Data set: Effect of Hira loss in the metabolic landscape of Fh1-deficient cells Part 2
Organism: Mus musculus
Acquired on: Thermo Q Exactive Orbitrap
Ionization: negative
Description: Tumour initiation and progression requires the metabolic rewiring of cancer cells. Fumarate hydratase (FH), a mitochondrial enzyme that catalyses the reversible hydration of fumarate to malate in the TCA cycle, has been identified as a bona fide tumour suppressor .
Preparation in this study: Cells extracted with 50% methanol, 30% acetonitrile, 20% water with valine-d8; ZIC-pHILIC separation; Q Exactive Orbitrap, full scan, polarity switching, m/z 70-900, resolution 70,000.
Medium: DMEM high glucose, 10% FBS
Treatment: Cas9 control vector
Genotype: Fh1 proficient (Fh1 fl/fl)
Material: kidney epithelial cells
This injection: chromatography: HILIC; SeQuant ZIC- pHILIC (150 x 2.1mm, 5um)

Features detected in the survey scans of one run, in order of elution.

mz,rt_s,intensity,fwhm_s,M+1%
225.049,697,1.7e5,11,-
408.116,697,1.3e5,8,-
141.067,697,1.1e5,15,-
243.028,697,8.9e4,6,-
375.081,698,6.0e5,8,-
115.040,698,5.4e5,36,5
343.020,698,3.7e5,6,-
478.091,698,3.2e5,9,-
354.073,698,2.7e5,10,-
172.010,698,2.7e5,16,-
304.044,698,2.4e5,8,-
362.032,698,1.7e5,6,-
452.118,698,1.7e5,8,-
192.988,698,1.4e5,9,-
356.993,698,1.2e5,8,-
382.095,698,1.2e5,11,-
305.045,698,1.1e5,25,-
352.997,699,3.2e5,9,-
100.986,699,2.6e5,56,-
487.100,699,2.5e5,9,-
103.015,699,1.0e5,36,-
94.030,699,9.2e4,39,-
87.009,700,8.6e5,12,-
113.025,700,2.2e5,52,-
354.994,700,1.7e5,10,-
166.015,702,4.0e5,9,-
122.025,702,2.6e5,13,-
219.187,702,1.0e5,43,-
137.001,702,8.8e4,24,-
73.030,703,1.1e6,16,-
88.040,703,9.9e5,7,-
103.999,703,5.5e5,46,-
116.929,703,3.4e5,5,-
248.984,703,3.2e5,11,-
167.997,703,2.2e5,9,-
157.014,703,1.2e5,10,-
373.053,703,1.2e5,7,-
159.077,703,9.0e4,6,-
351.070,704,7.0e5,10,13
284.099,704,2.4e5,7,-
164.035,704,1.8e5,23,-
329.125,704,1.8e5,23,-
460.168,704,1.7e5,6,-
111.009,704,1.5e5,35,-
168.050,704,1.5e5,41,-
242.104,704,1.3e5,9,-
511.125,704,1.2e5,11,-
107.050,704,1.2e5,61,-
310.130,704,1.2e5,7,-
219.164,704,1.1e5,26,-
94.993,704,8.6e4,28,-
245.103,704,8.4e4,9,-
473.240,704,8.2e4,5,-
138.020,705,9.8e5,66,-
201.038,705,9.2e5,9,-
102.056,705,9.1e5,20,-
349.162,705,9.0e5,7,19
169.098,705,8.4e5,10,10
154.062,705,7.6e5,7,-
417.189,705,7.3e5,7,19
242.052,705,6.8e5,6,-
239.017,705,6.4e5,7,-
229.012,705,6.2e5,9,-
328.059,705,6.2e5,7,14
283.030,705,5.8e5,6,-
116.929,705,5.3e5,5,-
325.126,705,4.7e5,7,19
263.039,705,4.0e5,7,-
362.122,705,3.9e5,9,-
188.093,705,2.8e5,7,-
299.015,705,2.3e5,10,-
139.007,705,2.3e5,12,-
194.906,705,2.2e5,10,-
241.031,705,2.1e5,7,-
238.128,705,2.1e5,26,-
245.028,705,2.0e5,9,-
558.065,705,1.9e5,12,-
282.033,705,1.8e5,5,-
298.115,705,1.7e5,7,-
564.169,705,1.6e5,7,-
321.088,705,1.5e5,7,-
725.253,705,1.5e5,7,-
219.036,705,1.5e5,7,-
306.059,705,1.5e5,7,-
573.211,705,1.5e5,5,-
234.062,705,1.3e5,6,-
113.036,705,1.2e5,35,-
465.198,705,1.2e5,5,-
361.008,705,1.1e5,5,-
127.051,705,1.1e5,11,-
333.060,705,1.0e5,11,-
174.077,705,1.0e5,6,-
219.049,705,1.0e5,7,-
170.082,705,9.9e4,12,-
173.082,705,9.2e4,9,-
223.134,705,8.9e4,35,-
525.220,705,8.2e4,5,-
366.109,707,1.1e6,6,-
193.035,707,8.6e5,9,-
258.982,707,6.9e5,9,-
